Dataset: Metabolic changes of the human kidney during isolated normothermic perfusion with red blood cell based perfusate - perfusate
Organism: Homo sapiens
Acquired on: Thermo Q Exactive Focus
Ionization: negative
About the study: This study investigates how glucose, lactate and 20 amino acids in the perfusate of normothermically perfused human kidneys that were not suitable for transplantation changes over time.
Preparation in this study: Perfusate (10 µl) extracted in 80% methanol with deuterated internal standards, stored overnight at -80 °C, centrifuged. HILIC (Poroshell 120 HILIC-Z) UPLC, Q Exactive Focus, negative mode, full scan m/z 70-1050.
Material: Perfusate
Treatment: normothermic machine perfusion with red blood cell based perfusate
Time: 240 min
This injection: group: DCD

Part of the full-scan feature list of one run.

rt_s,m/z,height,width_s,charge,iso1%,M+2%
486,167.021,5.0e6,14,1,5,1
488,375.140,4.6e5,31,-,-,-
491,217.048,7.5e6,34,1,6,33
494,245.070,3.7e5,33,-,-,-
495,241.093,2.2e6,31,-,-,-
497,146.046,1.4e6,9,1,5,2
498,181.071,2.2e7,32,1,7,-
498,244.067,5.9e6,36,-,-,-
498,128.035,1.0e6,10,1,7,2
500,370.140,7.9e5,19,-,-,-
500,371.136,3.2e6,20,1,12,-
502,171.066,7.5e5,7,1,9,-
503,165.075,3.3e5,16,1,5,-
505,185.056,8.5e5,22,1,7,-
505,164.071,3.5e6,30,-,-,-
506,285.045,5.0e5,42,1,6,-
507,103.003,3.4e5,16,-,-,-
517,131.090,4.5e5,21,1,3,-
518,130.087,7.0e6,23,-,-,-
526,123.021,4.3e5,33,-,-,-
533,203.082,4.3e6,14,1,11,-
534,146.046,3.9e5,12,1,6,-
534,134.865,1.2e6,143,-,-,-
534,136.863,2.9e5,149,-,-,-
534,132.868,1.3e6,159,-,-,-
538,128.035,3.0e5,13,-,-,-
539,176.093,6.2e5,19,1,8,-
545,148.044,2.7e6,21,1,5,4
569,180.066,9.0e6,15,-,-,-
569,146.966,2.4e6,64,-,-,-
570,116.072,3.0e6,19,-,-,-
572,229.119,3.1e5,37,-,-,-
572,265.044,3.1e5,13,-,-,-
573,124.007,4.9e5,13,-,-,-
577,187.097,2.8e5,12,1,10,-
578,112.985,4.3e5,350,-,-,-
581,114.056,1.4e6,15,-,-,-
586,127.001,7.1e5,58,-,-,-
587,172.958,3.8e5,103,-,-,-
589,128.035,4.3e5,61,-,-,-
592,156.991,4.8e5,110,-,-,-
592,231.023,3.7e5,34,-,-,-
597,141.017,1.4e7,111,1,5,1
602,135.030,3.4e5,8,-,-,-
604,234.975,3.4e5,69,-,-,-
607,135.030,3.4e5,4,-,-,-
608,135.030,3.2e5,2,-,-,-
609,123.021,1.1e6,31,1,3,-
615,135.030,3.6e5,7,-,-,-
621,247.990,3.2e5,94,-,-,-
622,128.035,3.0e5,54,-,-,-
624,135.030,4.7e5,26,1,7,-
625,146.046,2.5e6,90,-,-,-
625,91.050,1.9e6,13,-,-,-
626,88.040,8.0e6,13,1,7,3
626,115.921,4.3e5,16,-,-,-
626,170.043,3.1e5,13,-,-,-
626,173.009,2.9e6,28,-,-,-
626,129.019,8.0e5,29,-,-,-
627,159.077,8.0e5,18,-,-,-
627,203.028,6.1e5,13,-,-,-
628,165.019,3.9e6,42,1,9,-
629,118.051,4.9e6,15,1,5,1
629,193.035,7.7e5,20,1,8,-
630,121.029,6.2e5,52,-,-,-
636,130.062,5.5e5,11,1,5,-
642,187.097,5.3e5,12,-,-,-
643,187.108,3.0e5,14,-,-,-
646,151.026,2.9e5,127,1,5,-
648,131.046,1.8e6,12,1,4,-
648,145.062,5.5e6,12,1,8,3
648,104.035,4.4e6,14,1,8,-
648,145.014,6.9e5,9,1,16,16
648,103.003,3.3e5,34,1,7,-
649,139.016,3.0e5,8,1,5,-
650,194.915,3.9e5,5,-,-,-
651,194.906,1.4e6,24,-,-,-
652,195.051,4.6e5,12,-,-,-
652,315.041,2.8e5,8,1,11,-
652,112.937,3.3e5,10,-,-,-
653,173.009,1.2e7,12,1,7,1
654,129.019,3.1e6,13,-,-,-
654,111.009,3.4e5,12,-,-,-
655,352.996,1.5e6,10,1,11,53
655,356.992,4.8e5,10,1,11,4
656,85.029,4.2e5,13,-,-,-
656,94.990,7.7e5,21,-,-,-
657,348.001,1.6e7,11,-,-,-
658,173.496,3.4e5,10,-,-,-
659,347.002,1.3e7,10,-,-,-
659,348.998,5.2e6,10,1,11,11
659,456.074,3.9e5,5,-,-,-
659,723.198,2.7e5,9,1,27,-
659,173.995,8.8e5,9,1,2,6
660,455.071,3.2e6,5,-,-,-
660,174.937,2.8e5,10,-,-,-
661,148.052,3.8e5,9,-,-,-
661,147.049,3.8e5,11,-,-,-
662,157.091,6.1e6,10,-,-,-
662,172.998,2.3e6,11,-,-,-
662,156.085,7.0e5,7,-,-,-
663,357.103,1.3e7,24,1,14,3
663,351.997,3.4e5,11,-,-,-
665,389.050,3.8e6,14,1,12,-
665,391.008,7.8e5,14,1,19,4
665,313.052,7.0e6,8,1,20,12
665,156.022,1.9e6,8,-,-,-
666,174.898,9.9e5,6,-,-,-
667,96.960,3.4e6,10,-,-,-
667,466.989,4.0e5,17,-,-,-
668,215.067,1.3e6,9,-,-,-
668,464.991,4.7e5,12,-,-,-
668,117.019,5.3e5,14,1,5,-
668,426.997,4.2e5,9,-,-,-
669,164.513,2.0e6,4,-,-,-
670,172.901,1.3e6,19,-,-,-
671,174.898,1.2e6,11,-,-,-
673,120.038,9.1e5,257,-,-,-
673,351.011,6.8e5,11,1,11,-
673,616.115,6.0e5,11,1,27,12
673,329.030,5.2e7,10,1,11,2
673,291.083,4.5e7,16,1,11,2
673,164.011,2.5e7,10,2,11,-
673,87.009,1.0e6,55,1,3,-
673,333.022,9.4e5,10,1,10,-
673,329.531,6.1e5,6,-,-,-
673,166.008,5.2e5,10,2,12,-
673,659.066,5.1e5,6,1,23,-
673,133.050,4.6e5,152,-,-,-
673,307.554,3.5e5,10,2,24,-
674,145.050,5.4e5,11,1,5,5
676,128.951,4.3e5,17,-,-,-
678,346.099,1.0e7,77,-,-,-
681,99.006,3.1e5,88,-,-,-
682,387.997,3.4e5,10,-,-,-
683,288.072,2.1e7,11,1,12,2
683,154.062,9.0e5,26,1,7,-
683,270.062,4.8e5,11,1,10,-
685,563.182,2.7e6,10,1,21,5
685,503.161,1.3e6,10,1,21,5
685,348.095,6.8e5,76,-,-,-
685,286.078,4.1e6,66,-,-,-
687,94.980,1.6e6,75,-,-,-
687,177.040,3.3e5,31,-,-,-
689,196.976,2.9e5,11,-,-,-
690,289.104,4.3e6,10,1,11,-
692,389.060,5.6e5,8,1,11,-
692,387.081,4.2e5,7,-,-,-
692,78.959,6.0e5,5,-,-,-
693,194.906,9.1e5,7,-,-,-
693,366.044,9.0e5,10,-,-,-
693,287.081,2.7e5,60,-,-,-
693,216.853,2.7e5,8,-,-,-
694,175.061,6.4e5,17,-,-,-
694,174.947,7.0e5,7,-,-,-
695,194.946,1.0e6,6,-,-,-
695,455.081,3.6e5,9,-,-,-
695,176.936,2.9e5,5,-,-,-
695,178.972,2.9e5,9,-,-,-
695,196.895,1.6e6,5,-,-,-
695,78.959,7.5e5,3,-,-,-
695,180.900,5.9e5,5,-,-,-
696,96.969,1.0e7,12,-,-,-
696,227.005,4.0e5,121,-,-,-
699,175.017,6.7e5,2,-,-,-
700,272.924,8.7e5,10,-,-,-
700,235.973,3.8e5,6,-,-,-
700,78.958,1.2e6,2,-,-,-
701,272.933,3.7e6,11,-,-,-
701,465.068,4.3e5,6,1,23,-
701,462.042,3.4e6,28,-,-,-
701,274.882,2.9e6,39,-,-,-
701,448.897,2.2e6,8,-,-,-
701,78.958,1.5e6,3,-,-,-
701,290.897,1.0e6,20,-,-,-
701,158.939,2.9e5,6,-,-,-
702,88.988,2.5e6,11,-,-,-
702,533.067,1.5e6,11,1,19,-
702,147.030,5.5e5,13,-,-,-
702,234.923,1.8e6,21,-,-,-
702,291.083,9.3e5,13,1,15,-
702,252.934,8.3e5,21,-,-,-
702,464.036,6.7e5,22,-,-,-
702,256.947,2.8e5,16,-,-,-
702,372.902,1.9e6,26,-,-,-
702,291.895,8.0e5,20,-,-,-
702,463.044,5.6e5,25,-,-,-
703,78.958,2.0e6,4,-,-,-
703,407.838,1.2e6,14,-,-,-
703,78.956,4.0e5,4,-,-,-
704,175.020,2.2e6,10,-,-,-
704,351.099,3.9e5,6,-,-,-
704,175.007,3.8e5,6,-,-,-
704,138.935,3.6e5,13,-,-,-
704,791.828,2.9e5,9,-,-,-
704,202.916,7.6e5,10,-,-,-
704,174.907,5.5e5,10,-,-,-
704,76.979,2.9e5,4,-,-,-
704,624.860,2.8e5,7,-,-,-
705,878.806,1.8e6,10,-,-,-
